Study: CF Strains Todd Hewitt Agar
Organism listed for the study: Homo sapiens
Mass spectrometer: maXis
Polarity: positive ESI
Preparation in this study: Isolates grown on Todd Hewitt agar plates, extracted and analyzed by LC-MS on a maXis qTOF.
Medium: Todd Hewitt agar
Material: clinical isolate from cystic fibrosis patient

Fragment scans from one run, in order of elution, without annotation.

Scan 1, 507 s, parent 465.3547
102.101 (8%) 107.083 (10%) 108.091 (9%) 111.114 (10%) 123.121 (11%) 135.003 (10%) 138.057 (13%) 139.073 (11%) 184.985 (10%) 228.936 (9%) 261.125 (8%) 272.040 (9%) 311.295 (12%) 321.813 (8%) 328.319 (11%) 353.229 (25%) 353.269 (9%) 356.081 (11%) 356.876 (9%) 368.352 (31%) 369.354 (13%) 465.353 (100%)

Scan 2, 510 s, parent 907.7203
87.045 (13%) 242.287 (12%) 263.092 (11%) 288.942 (12%) 290.875 (11%) 296.338 (13%) 299.103 (13%) 354.275 (12%) 386.786 (17%) 444.362 (15%) 465.353 (100%) 465.429 (11%) 498.389 (11%) 506.696 (11%) 517.904 (13%) 519.212 (13%) 519.282 (12%) 574.034 (11%) 575.125 (11%) 577.215 (20%) 799.615 (11%) 905.650 (15%)

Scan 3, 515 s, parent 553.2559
73.026 (11%) 133.088 (13%) 148.906 (11%) 185.889 (14%) 198.118 (11%) 207.036 (17%) 222.874 (10%) 228.007 (12%) 235.049 (10%) 239.203 (12%) 286.840 (11%) 327.218 (11%) 340.320 (16%) 349.238 (13%) 395.028 (10%) 420.180 (11%) 441.216 (11%) 546.537 (13%) 550.349 (10%) 551.390 (14%) 551.637 (11%) 553.255 (100%)

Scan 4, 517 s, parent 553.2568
102.100 (5%) 125.024 (7%) 135.005 (9%) 180.060 (7%) 204.069 (6%) 238.951 (6%) 242.847 (5%) 246.031 (5%) 281.345 (8%) 287.922 (6%) 306.819 (5%) 310.773 (6%) 315.010 (8%) 343.217 (6%) 407.436 (5%) 419.178 (9%) 420.180 (5%) 519.194 (6%) 550.648 (5%) 550.707 (7%) 551.375 (5%) 553.256 (100%)

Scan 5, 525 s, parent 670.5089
107.089 (10%) 109.125 (11%) 133.086 (20%) 134.094 (13%) 138.064 (13%) 262.009 (13%) 265.159 (14%) 266.933 (12%) 283.264 (100%) 284.262 (15%) 314.276 (11%) 336.892 (11%) 341.263 (10%) 437.847 (12%) 473.265 (11%) 497.265 (13%) 515.413 (17%) 578.511 (14%) 579.508 (11%) 594.380 (13%) 631.035 (11%) 670.511 (14%)

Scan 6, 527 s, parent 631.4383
127.042 (7%) 131.091 (10%) 138.906 (9%) 183.057 (12%) 184.885 (7%) 197.089 (11%) 255.115 (8%) 284.270 (11%) 323.906 (7%) 346.132 (9%) 350.216 (17%) 359.163 (10%) 378.263 (8%) 393.086 (8%) 421.282 (9%) 460.364 (12%) 463.204 (7%) 608.572 (8%) 627.420 (8%) 628.394 (8%) 629.025 (14%) 631.435 (100%)

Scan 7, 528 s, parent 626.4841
89.063 (14%) 114.964 (11%) 133.088 (10%) 143.084 (12%) 172.065 (11%) 176.066 (12%) 178.117 (11%) 184.884 (10%) 202.156 (10%) 242.857 (11%) 256.144 (10%) 266.875 (12%) 275.817 (11%) 283.262 (100%) 284.268 (23%) 291.909 (9%) 300.958 (10%) 311.292 (12%) 368.326 (14%) 370.976 (10%) 371.156 (13%) 507.326 (13%)

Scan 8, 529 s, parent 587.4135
135.001 (6%) 141.011 (4%) 143.103 (5%) 149.013 (6%) 207.067 (5%) 215.113 (6%) 224.116 (5%) 263.160 (5%) 304.927 (5%) 325.020 (6%) 342.774 (5%) 402.494 (5%) 403.935 (5%) 409.202 (5%) 465.359 (6%) 529.495 (4%) 530.167 (5%) 553.333 (5%) 578.978 (5%) 582.019 (5%) 585.278 (7%) 587.411 (100%)

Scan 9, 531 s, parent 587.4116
107.953 (9%) 133.090 (7%) 140.071 (7%) 218.045 (10%) 229.134 (9%) 233.114 (7%) 274.136 (9%) 284.813 (7%) 285.266 (11%) 288.063 (9%) 313.741 (8%) 331.977 (8%) 341.840 (9%) 368.361 (7%) 378.692 (8%) 445.460 (10%) 459.349 (8%) 461.999 (7%) 533.339 (8%) 565.066 (7%) 584.520 (8%) 587.410 (100%)

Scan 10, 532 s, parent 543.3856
110.022 (4%) 123.113 (4%) 165.830 (3%) 221.170 (3%) 232.110 (4%) 256.266 (4%) 278.143 (3%) 283.258 (4%) 284.290 (3%) 311.288 (3%) 362.308 (3%) 376.089 (3%) 376.143 (4%) 399.715 (3%) 401.091 (3%) 417.227 (3%) 433.822 (3%) 477.678 (4%) 488.729 (3%) 504.517 (3%) 540.535 (3%) 543.386 (100%)

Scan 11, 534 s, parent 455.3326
129.100 (5%) 184.888 (5%) 184.985 (4%) 189.016 (6%) 205.200 (5%) 217.095 (6%) 223.158 (6%) 234.032 (4%) 255.121 (5%) 262.154 (11%) 284.082 (5%) 315.158 (5%) 342.373 (5%) 393.370 (6%) 400.316 (5%) 403.344 (4%) 419.317 (4%) 437.120 (4%) 453.526 (6%) 453.708 (7%) 453.785 (6%) 455.333 (100%)

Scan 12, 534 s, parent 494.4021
89.055 (10%) 103.127 (9%) 128.885 (11%) 184.893 (10%) 205.936 (8%) 229.158 (9%) 239.147 (11%) 283.261 (100%) 284.266 (26%) 285.273 (19%) 287.133 (8%) 313.269 (9%) 324.025 (8%) 331.174 (8%) 363.175 (9%) 367.370 (8%) 373.718 (7%) 378.263 (9%) 403.340 (8%) 421.242 (8%) 439.184 (9%) 491.321 (8%)

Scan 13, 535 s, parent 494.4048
101.078 (10%) 132.984 (12%) 133.081 (9%) 182.084 (10%) 193.160 (9%) 283.142 (13%) 283.262 (100%) 284.266 (18%) 284.324 (11%) 284.823 (10%) 285.273 (14%) 285.807 (11%) 287.338 (10%) 297.797 (11%) 315.190 (11%) 323.056 (9%) 325.074 (12%) 351.195 (12%) 359.940 (9%) 384.315 (11%) 424.212 (9%) 491.392 (9%)

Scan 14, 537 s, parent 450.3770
56.064 (6%) 132.973 (8%) 149.018 (7%) 155.008 (7%) 205.012 (7%) 210.990 (6%) 212.796 (10%) 219.214 (7%) 220.895 (6%) 283.263 (100%) 284.265 (21%) 284.327 (7%) 285.166 (6%) 307.226 (7%) 339.294 (6%) 349.215 (7%) 382.302 (6%) 397.290 (8%) 406.083 (7%) 416.367 (7%) 447.304 (7%) 448.288 (9%)

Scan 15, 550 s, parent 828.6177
127.034 (10%) 173.043 (24%) 191.060 (12%) 206.103 (22%) 216.090 (11%) 221.182 (11%) 225.281 (16%) 231.058 (10%) 234.096 (100%) 235.094 (11%) 235.117 (14%) 247.082 (10%) 305.987 (10%) 311.299 (16%) 339.289 (10%) 381.296 (11%) 424.745 (10%) 441.295 (10%) 465.290 (11%) 520.272 (16%) 579.519 (11%) 599.150 (11%)

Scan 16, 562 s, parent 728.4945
88.051 (9%) 101.098 (11%) 117.090 (19%) 186.125 (13%) 203.112 (9%) 213.123 (10%) 215.142 (10%) 233.169 (10%) 237.135 (11%) 244.163 (14%) 314.754 (10%) 511.377 (10%) 588.569 (10%) 674.278 (9%) 685.433 (100%) 686.440 (50%) 687.432 (27%) 688.100 (10%) 717.723 (12%) 720.922 (12%) 725.557 (10%) 728.493 (24%)

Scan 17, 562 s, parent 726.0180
148.988 (9%) 175.129 (11%) 186.119 (15%) 215.140 (8%) 261.176 (8%) 273.182 (8%) 292.245 (7%) 360.245 (8%) 389.252 (9%) 394.478 (7%) 424.777 (9%) 446.383 (8%) 480.114 (10%) 546.675 (8%) 607.405 (8%) 663.454 (8%) 685.351 (8%) 685.431 (100%) 686.439 (48%) 687.442 (17%) 709.487 (8%) 722.418 (7%)

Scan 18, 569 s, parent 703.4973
178.112 (7%) 184.075 (10%) 210.116 (6%) 229.141 (9%) 261.121 (9%) 284.810 (10%) 298.312 (7%) 301.217 (8%) 310.156 (7%) 311.291 (10%) 315.042 (7%) 325.275 (7%) 326.274 (8%) 339.283 (7%) 364.264 (7%) 488.726 (7%) 488.845 (8%) 551.335 (7%) 553.549 (10%) 607.414 (7%) 701.410 (9%) 703.499 (100%)

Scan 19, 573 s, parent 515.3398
107.089 (10%) 107.969 (9%) 147.109 (9%) 192.230 (9%) 196.939 (10%) 197.034 (31%) 215.045 (10%) 256.261 (9%) 283.269 (13%) 284.293 (9%) 291.077 (39%) 347.138 (36%) 347.209 (11%) 348.148 (12%) 385.190 (9%) 403.204 (100%) 404.206 (33%) 427.346 (9%) 459.271 (10%) 513.330 (9%) 513.516 (13%) 515.342 (11%)

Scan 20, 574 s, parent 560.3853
76.056 (12%) 79.940 (11%) 87.058 (14%) 197.065 (9%) 284.817 (10%) 291.082 (17%) 292.076 (13%) 293.276 (9%) 333.214 (9%) 347.141 (34%) 349.164 (9%) 403.205 (100%) 403.293 (20%) 404.205 (26%) 453.383 (10%) 459.270 (64%) 460.267 (28%) 515.327 (17%) 515.376 (11%) 516.329 (12%) 555.590 (10%) 558.402 (12%)

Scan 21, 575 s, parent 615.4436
100.086 (5%) 101.068 (5%) 128.095 (4%) 137.062 (4%) 157.126 (4%) 163.146 (5%) 176.060 (4%) 205.186 (4%) 221.138 (5%) 270.861 (4%) 312.307 (4%) 438.902 (4%) 460.292 (4%) 523.467 (4%) 524.466 (7%) 559.185 (5%) 573.367 (5%) 595.438 (5%) 612.431 (4%) 613.432 (4%) 613.445 (6%) 615.445 (100%)

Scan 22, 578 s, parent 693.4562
109.104 (9%) 121.103 (9%) 166.089 (10%) 211.097 (14%) 227.124 (19%) 228.131 (9%) 279.212 (9%) 285.099 (9%) 285.683 (10%) 359.205 (9%) 365.323 (10%) 437.218 (18%) 439.206 (10%) 456.130 (9%) 475.301 (9%) 503.800 (9%) 505.348 (32%) 505.430 (9%) 599.617 (9%) 602.620 (10%) 691.452 (21%) 693.457 (100%)

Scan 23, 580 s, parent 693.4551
107.083 (11%) 111.126 (12%) 119.030 (14%) 140.959 (12%) 155.065 (11%) 175.143 (11%) 176.075 (12%) 211.094 (11%) 249.890 (11%) 340.317 (15%) 355.283 (10%) 363.282 (13%) 426.156 (11%) 438.219 (12%) 533.340 (11%) 553.315 (11%) 596.292 (12%) 637.364 (11%) 645.288 (11%) 649.233 (12%) 691.505 (18%) 693.453 (100%)

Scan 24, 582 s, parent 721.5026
132.098 (17%) 150.058 (16%) 164.007 (15%) 184.072 (16%) 240.240 (15%) 243.154 (17%) 253.140 (15%) 256.268 (15%) 285.266 (18%) 303.079 (15%) 326.261 (17%) 353.261 (15%) 383.286 (19%) 416.241 (16%) 486.310 (16%) 495.254 (25%) 551.333 (24%) 584.885 (15%) 607.390 (23%) 664.466 (16%) 685.344 (16%) 685.432 (100%)

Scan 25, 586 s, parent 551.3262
101.070 (4%) 124.046 (4%) 137.071 (3%) 166.084 (3%) 176.028 (3%) 193.088 (3%) 216.100 (4%) 277.063 (4%) 281.122 (3%) 298.353 (4%) 379.792 (3%) 416.351 (3%) 423.484 (3%) 469.343 (3%) 475.318 (3%) 481.144 (3%) 488.976 (3%) 531.307 (3%) 544.271 (4%) 548.532 (4%) 549.533 (3%) 551.326 (100%)

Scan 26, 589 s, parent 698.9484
78.081 (14%) 87.044 (21%) 129.050 (13%) 146.093 (12%) 200.116 (12%) 203.129 (35%) 203.160 (13%) 229.140 (19%) 233.171 (20%) 258.152 (12%) 258.184 (11%) 287.190 (13%) 307.222 (17%) 311.249 (11%) 316.199 (11%) 325.267 (13%) 339.279 (11%) 399.225 (14%) 543.088 (12%) 684.797 (19%) 690.431 (12%) 698.949 (100%)

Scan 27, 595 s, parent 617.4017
154.078 (36%) 157.129 (31%) 175.127 (28%) 206.138 (29%) 223.105 (33%) 235.155 (45%) 238.951 (31%) 270.995 (30%) 271.227 (29%) 273.202 (31%) 284.806 (36%) 371.266 (33%) 412.752 (29%) 433.247 (29%) 452.386 (31%) 504.687 (31%) 615.294 (30%) 615.347 (38%) 615.428 (45%) 615.494 (62%) 615.573 (100%) 617.402 (94%)

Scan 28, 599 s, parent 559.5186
94.939 (26%) 101.057 (20%) 118.088 (25%) 181.086 (21%) 185.115 (20%) 193.075 (19%) 260.936 (21%) 271.851 (20%) 284.818 (38%) 309.835 (19%) 392.894 (21%) 397.272 (20%) 399.331 (20%) 407.316 (20%) 419.229 (21%) 471.388 (22%) 499.411 (21%) 515.333 (19%) 521.327 (27%) 540.365 (23%) 543.373 (22%) 559.516 (100%)

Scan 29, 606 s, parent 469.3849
86.094 (11%) 127.113 (10%) 132.105 (10%) 132.989 (14%) 135.000 (10%) 180.911 (9%) 182.893 (11%) 210.052 (9%) 215.133 (9%) 231.248 (8%) 239.000 (10%) 282.296 (9%) 284.816 (9%) 327.271 (9%) 368.346 (8%) 401.282 (11%) 407.178 (8%) 429.309 (9%) 448.418 (9%) 448.717 (9%) 449.332 (9%) 469.384 (100%)

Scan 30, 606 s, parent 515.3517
97.064 (17%) 106.968 (11%) 134.999 (12%) 179.905 (15%) 193.154 (12%) 229.239 (11%) 236.960 (14%) 256.268 (30%) 257.264 (15%) 275.279 (12%) 283.263 (37%) 309.120 (11%) 311.277 (14%) 313.276 (13%) 385.309 (11%) 457.280 (11%) 458.403 (13%) 512.258 (11%) 512.578 (13%) 513.411 (100%) 513.504 (16%) 515.351 (52%)

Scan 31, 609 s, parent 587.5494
104.074 (17%) 124.097 (11%) 140.068 (12%) 176.102 (11%) 181.120 (9%) 190.902 (9%) 269.815 (10%) 295.189 (9%) 310.307 (11%) 349.123 (9%) 364.754 (11%) 400.332 (9%) 421.384 (10%) 448.255 (13%) 463.843 (9%) 477.301 (11%) 482.383 (10%) 517.320 (11%) 546.978 (10%) 565.885 (10%) 584.983 (10%) 587.547 (100%)

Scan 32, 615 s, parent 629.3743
97.107 (6%) 176.069 (8%) 179.069 (5%) 179.173 (6%) 185.900 (6%) 215.130 (5%) 216.978 (6%) 226.878 (5%) 231.164 (6%) 261.097 (4%) 267.821 (4%) 307.150 (4%) 355.073 (5%) 366.815 (5%) 405.352 (5%) 430.278 (6%) 467.490 (4%) 496.452 (5%) 503.386 (5%) 529.981 (7%) 611.564 (6%) 629.374 (100%)

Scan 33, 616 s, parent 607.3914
80.951 (13%) 153.012 (13%) 175.027 (13%) 211.100 (12%) 233.182 (13%) 284.827 (16%) 310.309 (21%) 323.224 (13%) 352.795 (15%) 372.993 (13%) 419.228 (12%) 439.202 (24%) 461.457 (12%) 477.397 (13%) 487.365 (12%) 495.264 (100%) 496.268 (17%) 496.337 (12%) 544.244 (13%) 551.330 (53%) 552.329 (18%) 565.565 (21%)

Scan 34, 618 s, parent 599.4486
109.108 (19%) 135.003 (16%) 151.112 (15%) 166.171 (20%) 177.113 (27%) 184.131 (18%) 210.130 (14%) 219.164 (18%) 257.913 (16%) 289.259 (21%) 296.909 (18%) 312.321 (18%) 312.348 (17%) 340.349 (14%) 342.358 (15%) 381.051 (15%) 425.277 (16%) 430.237 (21%) 431.250 (15%) 475.296 (16%) 596.369 (18%) 599.449 (100%)

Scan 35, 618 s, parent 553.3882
133.087 (9%) 148.073 (9%) 154.118 (10%) 176.067 (9%) 187.160 (11%) 199.124 (9%) 205.089 (11%) 223.054 (8%) 235.125 (9%) 296.259 (8%) 298.285 (9%) 345.252 (9%) 353.882 (9%) 368.426 (8%) 380.753 (11%) 385.193 (9%) 474.218 (10%) 476.280 (9%) 550.626 (42%) 551.400 (22%) 551.630 (11%) 553.391 (100%)

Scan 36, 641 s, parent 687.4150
175.037 (2%) 193.083 (2%) 216.065 (2%) 216.094 (2%) 226.955 (2%) 265.807 (2%) 266.849 (2%) 275.134 (2%) 291.071 (2%) 307.055 (2%) 323.950 (2%) 435.111 (2%) 481.245 (5%) 497.280 (3%) 516.263 (2%) 533.326 (2%) 534.338 (2%) 601.527 (2%) 670.336 (2%) 675.700 (2%) 685.434 (9%) 687.414 (100%)

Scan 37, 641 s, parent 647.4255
109.096 (12%) 113.100 (11%) 124.088 (13%) 176.073 (10%) 216.916 (11%) 219.135 (13%) 236.924 (10%) 269.995 (11%) 312.039 (10%) 368.274 (10%) 417.305 (10%) 454.272 (11%) 479.243 (19%) 482.942 (11%) 535.298 (18%) 536.296 (16%) 591.357 (36%) 591.397 (11%) 592.355 (34%) 611.381 (10%) 645.355 (17%) 647.424 (100%)

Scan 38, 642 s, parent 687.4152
107.967 (2%) 119.047 (2%) 135.006 (2%) 137.062 (2%) 152.074 (2%) 176.073 (1%) 256.906 (2%) 342.219 (2%) 352.978 (2%) 380.746 (1%) 382.322 (2%) 385.360 (1%) 423.767 (1%) 457.303 (1%) 481.256 (2%) 497.289 (1%) 596.181 (1%) 671.696 (1%) 677.818 (2%) 684.464 (2%) 685.438 (4%) 687.415 (100%)

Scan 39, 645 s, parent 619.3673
125.097 (15%) 133.092 (17%) 135.000 (27%) 141.134 (16%) 150.982 (16%) 161.017 (18%) 181.077 (16%) 205.103 (15%) 210.049 (15%) 233.190 (14%) 252.874 (15%) 289.255 (17%) 358.134 (15%) 375.915 (15%) 408.896 (14%) 456.193 (16%) 463.319 (16%) 616.508 (16%) 617.404 (34%) 617.523 (25%) 617.585 (19%) 619.362 (100%)

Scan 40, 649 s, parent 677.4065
82.945 (9%) 90.974 (11%) 107.966 (10%) 191.006 (10%) 208.891 (10%) 256.944 (11%) 287.683 (10%) 293.978 (12%) 355.065 (13%) 409.999 (10%) 425.020 (9%) 486.330 (10%) 507.457 (12%) 538.586 (9%) 594.512 (11%) 631.326 (10%) 631.416 (10%) 663.459 (13%) 675.323 (11%) 675.364 (11%) 675.460 (15%) 677.409 (100%)

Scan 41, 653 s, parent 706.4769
97.103 (16%) 135.005 (12%) 137.082 (12%) 157.119 (12%) 186.125 (16%) 197.112 (13%) 201.112 (14%) 215.142 (14%) 229.134 (13%) 243.183 (13%) 275.125 (14%) 314.023 (12%) 331.236 (13%) 481.309 (12%) 484.341 (14%) 593.674 (14%) 607.362 (12%) 663.450 (24%) 675.617 (14%) 702.443 (41%) 703.438 (100%) 704.444 (34%)

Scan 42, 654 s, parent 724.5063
157.119 (9%) 255.112 (9%) 494.242 (9%) 495.258 (12%) 549.312 (29%) 550.320 (20%) 551.324 (11%) 553.385 (9%) 553.428 (11%) 605.374 (35%) 606.374 (22%) 607.392 (12%) 623.380 (13%) 661.438 (100%) 662.442 (26%) 663.442 (17%) 679.447 (47%) 680.451 (43%) 681.445 (16%) 681.485 (9%) 685.441 (22%) 722.458 (10%)

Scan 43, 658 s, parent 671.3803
97.065 (6%) 115.072 (6%) 162.995 (7%) 249.117 (6%) 252.962 (5%) 255.117 (6%) 270.977 (6%) 299.019 (6%) 312.294 (8%) 329.114 (6%) 355.202 (7%) 365.892 (6%) 406.932 (6%) 498.303 (6%) 553.397 (5%) 588.905 (9%) 627.531 (6%) 649.392 (5%) 669.334 (6%) 669.423 (7%) 669.622 (6%) 671.381 (100%)

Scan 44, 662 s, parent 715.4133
175.028 (12%) 176.991 (7%) 191.180 (7%) 194.171 (7%) 195.006 (8%) 206.140 (8%) 229.151 (7%) 264.149 (8%) 293.714 (6%) 545.230 (7%) 590.117 (6%) 647.425 (18%) 649.444 (7%) 669.408 (100%) 669.481 (16%) 670.413 (48%) 671.408 (32%) 674.364 (10%) 687.418 (8%) 688.412 (7%) 712.964 (9%) 713.490 (9%)

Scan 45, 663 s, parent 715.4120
99.082 (6%) 135.005 (6%) 139.078 (6%) 151.147 (6%) 193.167 (6%) 340.014 (6%) 484.535 (6%) 500.999 (6%) 533.467 (5%) 647.417 (7%) 648.420 (8%) 649.435 (9%) 661.360 (6%) 669.407 (100%) 669.568 (5%) 670.405 (84%) 671.412 (31%) 671.536 (6%) 688.755 (5%) 712.475 (6%) 713.500 (7%) 715.402 (16%)

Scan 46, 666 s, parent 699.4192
87.045 (9%) 103.043 (10%) 117.093 (10%) 135.004 (9%) 162.062 (10%) 176.062 (10%) 203.122 (11%) 214.116 (8%) 218.916 (9%) 226.950 (10%) 267.269 (10%) 311.020 (10%) 325.969 (9%) 329.885 (10%) 378.981 (10%) 547.404 (10%) 567.319 (10%) 589.332 (9%) 617.895 (10%) 623.394 (13%) 697.512 (9%) 699.417 (100%)

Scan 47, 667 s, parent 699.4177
86.113 (6%) 106.964 (5%) 115.082 (7%) 117.090 (10%) 174.048 (7%) 176.139 (7%) 186.128 (8%) 282.280 (5%) 301.170 (6%) 307.112 (6%) 336.810 (5%) 369.141 (6%) 384.066 (5%) 419.807 (7%) 438.282 (6%) 472.266 (6%) 505.341 (6%) 533.318 (5%) 605.371 (5%) 658.368 (5%) 677.588 (5%) 699.417 (100%)

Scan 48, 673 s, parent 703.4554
87.047 (22%) 140.064 (18%) 175.123 (19%) 223.138 (20%) 229.114 (17%) 233.183 (19%) 257.155 (28%) 267.174 (25%) 272.865 (17%) 313.207 (18%) 349.172 (17%) 367.009 (18%) 371.095 (17%) 504.984 (17%) 508.972 (27%) 569.841 (17%) 617.409 (23%) 627.402 (17%) 662.071 (17%) 665.072 (21%) 700.420 (32%) 703.449 (100%)

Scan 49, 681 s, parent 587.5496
120.988 (6%) 128.118 (7%) 135.004 (13%) 148.984 (5%) 156.992 (6%) 158.968 (7%) 175.038 (6%) 226.947 (5%) 232.961 (5%) 295.921 (5%) 316.134 (5%) 331.229 (5%) 332.729 (5%) 383.114 (6%) 388.854 (5%) 400.946 (7%) 437.201 (7%) 446.990 (7%) 511.379 (5%) 553.340 (6%) 585.455 (9%) 587.549 (100%)

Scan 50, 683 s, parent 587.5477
122.965 (5%) 135.002 (10%) 148.923 (5%) 158.019 (5%) 158.084 (5%) 176.063 (9%) 216.919 (7%) 218.923 (5%) 256.911 (5%) 257.922 (6%) 265.117 (6%) 300.972 (6%) 319.183 (5%) 337.020 (6%) 382.854 (5%) 405.294 (6%) 437.194 (5%) 449.989 (5%) 472.051 (5%) 545.012 (5%) 585.351 (6%) 587.547 (100%)

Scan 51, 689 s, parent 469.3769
82.956 (56%) 90.979 (57%) 106.964 (58%) 124.083 (43%) 134.016 (45%) 135.004 (100%) 137.136 (53%) 162.063 (51%) 175.038 (62%) 176.070 (86%) 262.950 (50%) 297.016 (49%) 301.818 (66%) 337.959 (47%) 357.125 (46%) 364.924 (52%) 383.267 (50%) 429.342 (42%) 466.355 (65%) 466.531 (53%) 467.205 (41%) 467.300 (45%)

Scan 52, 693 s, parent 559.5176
124.086 (9%) 135.003 (19%) 158.973 (9%) 172.031 (9%) 188.026 (8%) 226.949 (10%) 229.153 (9%) 242.925 (9%) 272.979 (11%) 296.009 (9%) 296.886 (12%) 332.938 (9%) 422.433 (11%) 496.540 (10%) 499.823 (9%) 501.977 (10%) 515.328 (13%) 538.365 (9%) 545.570 (13%) 557.443 (9%) 557.486 (15%) 559.517 (100%)

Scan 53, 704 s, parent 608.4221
88.079 (6%) 135.004 (19%) 154.974 (6%) 158.976 (6%) 175.036 (9%) 176.061 (8%) 177.119 (7%) 182.125 (6%) 200.954 (6%) 233.784 (8%) 255.258 (7%) 270.983 (11%) 277.157 (6%) 310.306 (8%) 327.341 (6%) 337.967 (7%) 359.267 (8%) 473.419 (9%) 538.348 (6%) 605.428 (6%) 606.408 (6%) 608.420 (100%)

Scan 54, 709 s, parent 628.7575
86.009 (7%) 107.963 (6%) 175.135 (7%) 191.088 (6%) 209.074 (8%) 233.185 (6%) 254.144 (7%) 265.195 (8%) 278.923 (6%) 315.007 (9%) 322.698 (6%) 336.812 (7%) 356.065 (6%) 360.268 (6%) 462.948 (6%) 474.311 (11%) 530.374 (42%) 531.379 (15%) 560.496 (7%) 586.433 (100%) 587.437 (34%) 592.651 (6%)

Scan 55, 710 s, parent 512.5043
135.003 (31%) 151.002 (37%) 158.969 (36%) 162.999 (33%) 176.073 (28%) 176.934 (31%) 177.111 (27%) 185.881 (31%) 203.039 (37%) 256.260 (100%) 274.275 (28%) 284.263 (32%) 293.123 (29%) 305.334 (27%) 318.790 (27%) 343.132 (27%) 353.232 (32%) 426.805 (31%) 469.371 (39%) 470.322 (29%) 470.378 (28%) 512.499 (70%)

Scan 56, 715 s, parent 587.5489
96.021 (12%) 147.889 (13%) 162.048 (16%) 178.978 (13%) 188.113 (13%) 216.924 (15%) 216.989 (13%) 244.120 (12%) 314.869 (14%) 314.999 (16%) 325.203 (12%) 418.309 (14%) 419.235 (12%) 427.856 (12%) 455.434 (16%) 474.314 (41%) 475.316 (11%) 483.248 (13%) 530.372 (24%) 547.006 (12%) 585.603 (14%) 587.550 (100%)

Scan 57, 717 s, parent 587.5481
132.985 (16%) 135.000 (15%) 147.121 (10%) 158.962 (9%) 176.061 (8%) 251.139 (8%) 256.909 (8%) 295.203 (11%) 324.218 (8%) 362.195 (8%) 364.184 (8%) 383.116 (9%) 418.249 (13%) 419.261 (8%) 424.073 (9%) 473.976 (9%) 474.314 (28%) 475.317 (22%) 482.990 (9%) 530.373 (27%) 531.381 (8%) 587.545 (100%)

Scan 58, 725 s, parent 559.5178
49.899 (11%) 90.975 (11%) 95.084 (11%) 160.042 (10%) 162.050 (11%) 175.029 (10%) 190.975 (12%) 225.126 (13%) 269.260 (11%) 270.975 (10%) 286.998 (14%) 302.004 (10%) 356.137 (12%) 370.371 (11%) 454.255 (10%) 457.285 (10%) 491.718 (13%) 510.829 (13%) 515.323 (14%) 516.318 (14%) 557.350 (10%) 559.515 (100%)

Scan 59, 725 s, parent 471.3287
89.934 (15%) 90.972 (15%) 106.933 (13%) 134.016 (18%) 135.000 (25%) 164.925 (13%) 171.005 (13%) 175.032 (30%) 176.064 (27%) 178.144 (11%) 184.890 (11%) 210.053 (12%) 216.920 (15%) 218.080 (11%) 295.199 (11%) 339.312 (14%) 405.963 (13%) 423.083 (14%) 424.388 (12%) 453.365 (12%) 469.388 (16%) 471.329 (100%)

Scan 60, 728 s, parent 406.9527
103.036 (7%) 135.001 (100%) 157.083 (11%) 158.965 (8%) 162.055 (7%) 175.153 (10%) 176.038 (7%) 177.004 (8%) 194.070 (9%) 242.280 (8%) 269.012 (10%) 270.978 (13%) 331.173 (9%) 339.169 (7%) 340.154 (7%) 340.972 (11%) 348.183 (8%) 361.328 (16%) 404.222 (9%) 405.179 (14%) 405.247 (9%) 405.347 (13%)

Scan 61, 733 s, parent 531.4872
90.976 (16%) 104.008 (12%) 135.002 (24%) 158.962 (25%) 162.050 (24%) 176.061 (12%) 226.952 (28%) 260.048 (16%) 275.924 (11%) 278.191 (11%) 283.258 (16%) 323.175 (15%) 328.089 (13%) 361.792 (12%) 365.952 (12%) 381.042 (14%) 426.805 (12%) 459.266 (11%) 475.268 (11%) 475.385 (12%) 479.942 (13%) 531.487 (100%)

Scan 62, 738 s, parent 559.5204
89.942 (7%) 157.139 (9%) 158.965 (9%) 162.054 (7%) 204.129 (7%) 216.927 (24%) 219.775 (7%) 226.949 (12%) 243.953 (7%) 270.984 (12%) 282.702 (8%) 297.905 (9%) 337.807 (7%) 371.246 (7%) 373.064 (7%) 390.970 (7%) 490.965 (7%) 516.324 (7%) 518.983 (8%) 557.428 (10%) 557.544 (7%) 559.520 (100%)

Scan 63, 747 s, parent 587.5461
132.096 (7%) 133.083 (8%) 135.002 (33%) 138.908 (8%) 156.991 (7%) 162.050 (10%) 162.071 (8%) 175.049 (8%) 176.065 (18%) 177.044 (9%) 213.022 (9%) 243.111 (7%) 261.987 (8%) 264.034 (8%) 270.985 (8%) 284.012 (8%) 298.027 (10%) 371.251 (8%) 458.327 (8%) 459.346 (9%) 478.317 (8%) 587.549 (100%)
